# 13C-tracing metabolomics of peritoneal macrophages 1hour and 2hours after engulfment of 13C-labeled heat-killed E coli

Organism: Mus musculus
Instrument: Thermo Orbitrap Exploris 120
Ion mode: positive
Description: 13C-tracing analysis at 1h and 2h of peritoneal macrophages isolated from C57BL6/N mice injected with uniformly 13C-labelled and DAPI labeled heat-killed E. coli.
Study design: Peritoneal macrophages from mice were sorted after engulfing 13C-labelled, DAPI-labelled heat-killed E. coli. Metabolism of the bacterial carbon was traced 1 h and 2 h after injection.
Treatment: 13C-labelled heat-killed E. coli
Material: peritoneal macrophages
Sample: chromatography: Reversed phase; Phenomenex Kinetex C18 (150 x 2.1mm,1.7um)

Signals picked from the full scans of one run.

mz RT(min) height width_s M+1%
813.685 2.20 7.1e5 26 -
796.620 2.20 3.2e5 56 42
566.322 2.20 2.1e5 4 -
794.572 2.20 1.5e5 13 -
78.175 2.20 1.5e5 22 -
299.258 2.20 1.5e5 2 -
281.248 2.20 1.4e5 3 -
84.621 2.20 1.3e5 20 -
822.638 2.20 1.0e5 18 -
81.731 2.20 9.7e4 20 -
231.232 2.20 9.3e4 1 -
720.555 2.20 8.5e4 17 -
96.056 2.20 7.9e4 12 -
718.575 2.20 6.9e4 7 -
372.347 2.20 6.8e4 3 -
776.639 2.20 6.5e4 4 -
156.077 2.20 6.3e4 5 -
663.454 2.21 4.9e5 10 43
744.591 2.21 3.1e5 20 50
84.510 2.21 2.8e5 23 -
81.619 2.21 2.4e5 20 -
726.561 2.21 2.3e5 31 29
815.698 2.21 1.6e5 21 -
606.942 2.21 1.5e5 3 -
629.471 2.21 9.8e4 4 -
68.440 2.21 8.8e4 4 -
811.669 2.21 8.6e4 18 59
354.285 2.21 8.1e4 7 -
680.481 2.21 6.3e5 9 43
752.559 2.21 5.1e5 23 49
746.570 2.21 4.7e5 25 47
685.436 2.21 4.6e5 16 -
780.590 2.21 3.5e5 29 51
193.122 2.21 2.3e5 2 -
494.324 2.21 1.7e5 4 -
835.667 2.21 1.6e5 39 -
149.060 2.21 1.2e5 1 -
68.384 2.21 1.2e5 4 -
772.078 2.21 1.0e5 12 -
793.593 2.21 8.9e4 19 -
